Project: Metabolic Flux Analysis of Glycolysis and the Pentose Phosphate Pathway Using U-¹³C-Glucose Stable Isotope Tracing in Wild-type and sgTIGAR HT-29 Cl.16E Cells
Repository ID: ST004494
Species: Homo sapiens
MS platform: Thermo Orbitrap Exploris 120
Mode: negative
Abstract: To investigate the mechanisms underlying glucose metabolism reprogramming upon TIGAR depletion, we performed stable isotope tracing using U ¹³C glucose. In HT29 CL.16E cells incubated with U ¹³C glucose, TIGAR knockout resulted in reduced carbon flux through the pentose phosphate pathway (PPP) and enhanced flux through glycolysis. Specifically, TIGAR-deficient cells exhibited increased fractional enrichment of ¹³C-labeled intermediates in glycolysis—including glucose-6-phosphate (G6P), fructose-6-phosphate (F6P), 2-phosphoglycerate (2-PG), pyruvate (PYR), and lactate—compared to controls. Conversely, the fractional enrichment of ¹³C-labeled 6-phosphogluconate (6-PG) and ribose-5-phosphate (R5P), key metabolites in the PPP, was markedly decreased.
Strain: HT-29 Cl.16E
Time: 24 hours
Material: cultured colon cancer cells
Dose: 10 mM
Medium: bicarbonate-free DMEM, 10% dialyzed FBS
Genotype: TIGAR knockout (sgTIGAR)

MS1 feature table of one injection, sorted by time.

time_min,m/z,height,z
2.84,225.0928,3.0e5,-
2.84,223.0320,2.8e5,-
2.84,415.1302,2.6e5,-
2.84,700.2886,2.3e5,-
2.84,445.1998,2.1e5,-
2.84,87.0088,1.9e5,-
2.85,203.0866,1.6e6,-
2.85,74.0239,1.1e6,-
2.85,249.9882,6.7e5,-
2.85,316.1209,5.3e5,-
2.85,188.0453,3.2e5,-
2.85,517.1545,2.8e5,-
2.85,203.0741,2.2e5,-
2.85,300.0874,2.1e5,-
2.85,91.0505,1.2e6,-
2.85,318.0286,1.0e6,1
2.85,201.0709,7.4e5,-
2.85,300.1064,7.0e5,-
2.85,71.0139,6.5e5,-
2.85,244.0997,2.4e5,-
2.85,246.9781,2.4e5,-
2.85,355.1090,2.2e5,-
2.85,275.0210,2.1e5,-
2.86,226.0892,6.6e5,-
2.86,186.0456,5.3e5,-
2.86,278.0594,5.1e5,-
2.86,203.0822,4.6e5,-
2.86,130.0510,3.9e5,-
2.86,334.1305,3.8e5,-
2.86,149.0560,3.5e5,-
2.86,530.1535,2.6e5,-
2.86,147.0856,2.3e5,-
2.86,322.0881,2.1e5,-
2.86,93.0407,2.0e5,-
2.86,193.0821,8.4e5,-
2.86,112.0517,4.5e5,-
2.86,294.1098,2.7e5,-
2.86,177.0121,8.5e5,-
2.86,240.0853,2.9e5,-
2.87,135.0678,7.1e5,-
2.87,286.1039,3.8e5,-
2.87,134.0473,2.2e5,-
2.88,280.0837,3.5e5,-
2.88,174.0375,9.2e5,-
2.88,174.0250,3.0e5,-
2.89,119.9470,3.9e5,-
2.89,88.0404,8.7e5,-
2.89,245.0747,2.1e5,-
2.90,201.0255,7.7e5,-
2.91,177.0124,5.8e5,-
2.91,179.0561,2.8e5,-
2.91,90.0188,2.5e5,-
2.92,116.9286,3.8e5,-
2.92,185.0762,2.9e5,-
2.94,103.0401,5.6e5,1
2.95,221.0529,6.2e5,-
2.95,73.0295,5.5e5,1
2.95,185.0762,4.1e5,-
2.95,179.0561,4.3e5,-
2.95,85.0043,3.3e5,-
2.95,215.0328,4.4e5,1
2.95,373.1254,3.2e5,1
2.95,116.9725,2.2e5,-
2.96,143.9915,4.5e5,-
2.96,116.9286,4.3e5,-
2.97,201.0255,1.1e6,-
2.98,85.0043,3.5e5,-
2.98,174.9569,2.7e5,-
3.00,128.0354,2.6e5,-
3.00,387.0261,2.9e5,1
3.01,143.9915,5.2e5,-
3.01,305.0231,4.0e5,1
3.02,119.9470,4.0e5,-
3.02,143.9915,5.1e5,-
3.02,193.0621,3.2e5,-
3.02,223.0200,3.1e5,1
3.02,174.9570,2.0e5,-
3.03,235.9737,3.4e5,-
3.03,162.0682,2.7e5,-
3.03,201.0255,1.3e6,-
3.03,116.9286,3.9e5,-
3.04,116.0717,1.1e6,-
3.04,234.9758,3.1e5,-
3.05,116.9286,4.2e5,-
3.05,91.0311,2.6e5,-
3.06,201.0492,4.7e5,-
3.06,162.0682,4.3e5,-
3.07,128.0353,3.6e5,1
3.07,160.0615,3.5e5,-
3.08,130.0874,1.7e6,-
3.08,116.9285,5.5e5,-
3.08,139.9846,4.4e5,-
3.08,280.0779,2.4e5,1
3.08,162.0683,6.3e5,1
3.08,74.0247,5.0e5,-
3.08,118.0421,3.9e5,-
3.08,158.9391,2.5e5,-
3.09,89.0244,1.5e6,-
3.09,201.0493,6.6e5,-
3.09,258.0833,5.1e5,-
3.09,253.1446,2.3e5,-
3.09,218.1034,2.0e5,-
3.09,139.9846,6.7e5,-
3.09,174.0303,3.4e5,1
3.09,112.0516,3.3e5,-
3.09,419.1388,3.0e5,-
3.09,350.0892,2.4e5,-
3.09,501.1419,2.3e5,-
3.09,337.1358,2.2e5,1
3.09,255.1326,1.8e6,1
3.09,149.0560,5.8e5,-
3.09,116.9285,5.2e5,-
3.09,209.1547,4.8e5,1
3.09,274.0609,3.8e5,1
3.09,151.0627,2.4e5,-
3.10,118.0760,2.1e5,-
3.10,362.0809,3.5e5,-
3.11,130.0874,1.6e6,-
3.11,444.0840,2.8e5,1
3.12,116.9285,5.1e5,-
3.14,89.0244,1.0e6,-
3.14,130.0874,1.3e6,-
3.15,116.9285,4.6e5,-
3.16,119.9470,4.6e5,-
3.17,143.9915,5.0e5,-
3.17,149.0560,2.1e5,-
3.17,119.9470,4.9e5,-
3.18,90.0552,9.6e5,-
3.18,116.9286,4.4e5,-
3.18,135.0483,4.3e5,1
3.18,116.9725,3.0e5,-
3.18,90.0552,2.0e6,-
3.18,89.0519,7.8e5,-
3.18,134.8947,4.4e5,-
3.18,87.0451,3.5e5,-
3.18,88.0485,3.0e5,-
3.19,135.0485,5.0e5,1
3.20,114.0560,1.7e6,-
3.20,116.0629,6.1e5,-
3.20,119.0728,1.3e6,-
3.20,119.9470,5.0e5,-
3.21,196.0591,5.2e5,-
3.23,89.0244,1.1e6,-
3.23,198.0658,3.2e5,-
3.24,130.0874,1.4e6,-
3.24,196.0591,1.2e6,-
3.24,200.0725,4.6e5,-
3.24,199.0692,2.5e5,-
3.24,199.0336,2.3e5,-
3.25,201.0255,1.2e6,-
3.25,89.0244,1.2e6,-
3.25,256.1181,2.8e5,-
3.25,251.1013,2.8e5,1
3.25,86.0247,2.6e5,-
3.25,255.1147,2.1e5,-
3.26,256.0677,2.5e5,-
3.26,134.0472,2.5e5,-
3.26,154.9474,2.3e5,-
3.27,209.1547,4.8e5,1
3.27,253.1445,2.3e5,1
3.27,202.0788,7.4e5,-
3.27,201.0759,6.8e5,-
3.27,198.0658,4.6e5,-
3.28,200.0725,5.3e5,-
3.28,143.9915,4.0e5,-
3.28,130.0874,1.4e6,-
3.28,196.0591,1.0e6,1
3.28,181.0718,4.4e5,-
3.28,146.0459,4.3e5,-
3.30,112.0517,3.8e5,-
3.32,202.0485,1.1e6,-
3.32,91.0505,2.3e5,-
3.32,189.0405,3.6e5,-
3.32,448.0577,2.7e5,-
3.33,89.0244,8.4e5,-
3.33,203.0231,2.8e5,-
3.33,93.0346,8.2e5,-
3.33,350.1188,6.9e5,1
3.33,487.1074,3.2e5,-
3.34,146.0459,1.9e6,-
3.34,630.1422,2.1e5,-
3.34,102.0197,1.1e6,-
3.34,116.9286,8.3e5,-
3.34,322.0783,2.4e5,-
3.34,154.0623,2.2e5,-
3.35,130.0874,1.3e6,-
3.35,89.0244,8.8e5,-
3.35,112.0517,3.9e5,-
3.35,602.1529,3.7e5,1
3.35,121.0295,2.7e5,-
3.35,239.0595,2.2e5,-
3.35,279.9919,2.2e5,-
3.35,238.0252,1.9e6,1
3.35,119.0502,1.7e6,1
3.35,421.0783,1.6e6,1
3.35,586.1783,1.5e6,1
3.35,608.1603,1.0e6,1
3.35,349.1016,8.6e5,1
3.35,789.2351,8.3e5,1
3.35,281.0181,5.4e5,-
3.35,811.2165,4.9e5,1
3.35,72.0091,4.3e5,-
3.35,217.9915,4.2e5,-
3.35,136.0768,4.1e5,-
3.35,992.2900,3.1e5,1
3.35,181.0639,2.6e5,-
3.35,690.1642,2.4e5,-
3.35,249.9813,2.2e5,-
3.35,564.1836,2.2e5,1
3.35,805.2095,2.1e5,1
3.35,106.0424,2.0e5,-
3.36,102.0197,1.5e6,-
3.36,93.0346,1.2e6,1
3.36,468.1000,7.1e5,1
3.36,624.1343,4.2e5,1
3.36,644.1370,4.2e5,1
3.36,218.0225,3.5e5,-
3.36,463.0630,2.5e5,-
3.36,847.1931,2.4e5,1
3.36,231.0235,1.7e6,1
3.36,203.0866,9.2e5,-
3.36,441.0811,5.9e5,1
3.36,194.9058,3.8e5,-
3.36,128.0353,3.5e5,-
3.36,671.1563,2.2e5,-
3.36,586.1654,2.0e5,-
3.37,202.0788,1.1e6,1
3.37,427.0862,6.4e5,1
3.37,229.1346,3.6e5,-
3.37,827.1904,3.6e5,-
3.37,443.0601,3.2e5,1
3.37,186.9973,2.0e5,-
3.37,262.0697,2.0e6,1
3.37,202.0485,1.8e6,1
3.37,187.0919,6.8e5,-
3.37,74.0247,5.0e5,-
3.37,362.1456,3.8e5,-
3.37,201.0710,3.0e5,-
3.37,307.1122,5.4e5,1
3.37,217.0484,4.5e5,-
3.37,310.0998,2.5e5,-
3.37,283.0807,2.3e5,-
3.37,247.1040,2.3e5,-
3.38,371.1366,2.4e5,-
3.38,300.0256,2.3e5,-
3.38,284.0516,9.7e5,1
3.38,366.1501,2.4e5,-
3.39,375.1411,3.9e5,1
3.39,366.0547,5.0e5,1
3.40,448.0578,3.6e5,1
3.41,201.0255,1.7e6,1
3.41,185.0762,3.5e5,-
3.41,117.0661,3.4e5,-
3.42,143.9915,3.5e5,-
3.42,305.0231,3.3e5,1
3.42,130.0874,1.0e6,-
3.42,92.9280,2.9e5,-
3.42,223.0200,2.2e5,-
3.42,387.0261,1.9e5,1
3.42,119.9470,8.9e5,-
3.42,118.0412,5.7e5,-
3.42,89.0429,2.7e5,-
3.42,121.9441,2.5e5,-
3.43,74.0239,8.1e5,-
3.43,116.9725,4.0e5,-
3.43,94.9250,3.3e5,-
3.43,117.0661,3.2e5,-
3.43,126.9050,2.0e5,-
3.44,160.8418,5.1e5,-
3.44,153.8683,3.7e5,-
3.44,94.9251,2.0e6,-
3.44,199.8049,1.5e6,-
3.44,182.9301,1.4e6,-
3.44,209.9490,1.3e6,-
3.44,123.0484,9.6e5,-
3.44,116.9286,7.9e5,-
3.44,184.9273,6.1e5,-
3.44,219.8454,5.2e5,-
3.44,255.8221,4.8e5,-
3.44,132.9001,3.0e5,-
3.44,565.2291,2.5e5,-
3.44,259.8162,2.1e5,-
3.44,310.9346,2.0e5,-
3.45,135.8948,1.4e6,1
3.45,153.8686,1.0e6,-
3.45,285.0015,7.9e5,-
3.45,155.8656,7.0e5,-
3.45,157.9082,7.0e5,-
3.45,208.8452,5.7e5,-
3.45,201.8021,4.4e5,-
3.45,217.0484,4.0e5,-
3.45,308.9376,2.8e5,-
3.45,500.6354,2.4e5,-
3.45,326.7595,2.3e5,-
3.45,118.0412,1.3e6,-
3.45,105.0378,9.6e5,-
3.45,170.8333,6.7e5,-
3.45,166.8345,3.4e5,-
3.45,576.5651,3.4e5,-
3.45,112.0517,3.1e5,-
3.45,154.0623,2.8e5,-
3.45,560.5911,2.7e5,-
3.45,574.5680,2.4e5,-
3.45,516.6095,2.4e5,-
3.45,442.6768,2.3e5,-
3.45,812.3934,2.3e5,-
3.45,328.7565,2.3e5,-
3.45,562.5880,2.2e5,-
3.45,78.9189,2.1e5,-
3.46,185.0762,1.8e6,-
3.46,268.8009,1.7e6,-
3.46,266.8039,1.2e6,-
3.46,270.7980,1.2e6,-
3.46,164.8361,9.2e5,-
3.46,210.8423,8.4e5,-
3.46,150.8866,7.3e5,-
3.46,167.0657,6.0e5,-
3.46,152.8837,5.4e5,-
3.46,225.0542,4.4e5,-
3.46,172.8301,4.1e5,-
3.46,212.8393,3.9e5,-
3.46,272.7950,3.9e5,-
3.46,149.0551,3.6e5,-
3.46,273.9894,3.6e5,-
3.46,502.6325,3.3e5,-
3.46,444.6738,3.2e5,-
3.46,136.0518,3.0e5,-
3.46,578.5621,2.9e5,-
3.46,558.5941,2.7e5,-
3.46,284.7750,2.5e5,-
3.46,80.9168,2.4e5,-
3.46,518.6066,2.3e5,-
3.46,90.0188,2.2e5,-
3.46,592.5388,2.0e5,-
3.46,158.8467,2.0e5,-
3.46,87.0273,2.0e5,-
3.46,826.3709,2.0e5,-
3.46,810.3967,2.0e5,-
3.46,222.0466,1.6e6,-
3.46,166.8366,1.6e6,-
3.46,166.8348,1.5e6,-
3.46,283.0808,8.2e5,-
3.46,168.8320,8.1e5,-
3.46,96.9221,6.9e5,-
3.46,89.0429,6.7e5,-
3.46,348.9326,6.0e5,-
3.46,247.1041,4.9e5,-
3.46,222.0595,4.2e5,-
3.46,285.0779,2.9e5,-
3.46,345.9329,2.8e5,-
3.46,298.0997,2.8e5,-
3.46,223.0426,2.5e5,-
3.46,200.8061,2.5e5,-
3.46,346.9317,2.4e5,-
3.46,194.9059,2.3e5,-
3.46,152.9366,2.3e5,-
3.46,325.0266,2.0e6,1
3.46,202.0788,1.9e6,1
3.46,373.1254,1.7e6,-
3.46,203.0866,1.2e6,-
3.46,378.1421,1.2e6,-
3.46,288.0536,9.4e5,-
3.46,271.0394,6.1e5,-
3.46,372.1290,5.6e5,-
3.46,299.0303,4.0e5,-
3.46,324.0302,3.9e5,-
3.46,381.1497,3.5e5,-
3.46,80.9652,3.4e5,-
3.46,377.1457,3.2e5,-
3.47,129.0387,1.8e6,-
3.47,89.0244,1.2e6,-
3.47,88.0404,5.0e5,-
3.47,87.9726,2.0e5,-
3.47,140.9759,4.2e5,-
3.47,91.0311,2.8e5,-
3.47,694.0009,2.7e5,-
3.47,193.0621,2.5e5,-
3.47,132.0125,2.0e5,-
3.48,142.9729,4.0e5,-
3.49,89.0244,1.2e6,-
3.49,131.0451,3.1e5,-
3.50,70.9461,3.1e5,-
3.50,72.9431,2.0e5,-
3.50,94.9251,1.4e6,-
3.50,132.8678,1.0e6,-
3.50,136.8632,2.8e5,-
3.50,836.6742,2.5e5,-
3.50,120.0316,2.3e5,-
3.51,133.0521,1.1e6,-
3.51,131.0454,5.6e5,-
3.51,695.3324,3.2e5,-
3.51,82.0298,2.8e5,-
3.51,223.9552,2.3e5,-
3.51,837.3403,3.0e5,-
3.51,112.9993,2.0e5,-
3.51,162.8391,1.4e6,-
3.51,132.0487,1.1e6,-
3.52,99.9258,8.3e5,-
3.52,201.0710,5.1e5,-
3.52,84.0455,4.6e5,-
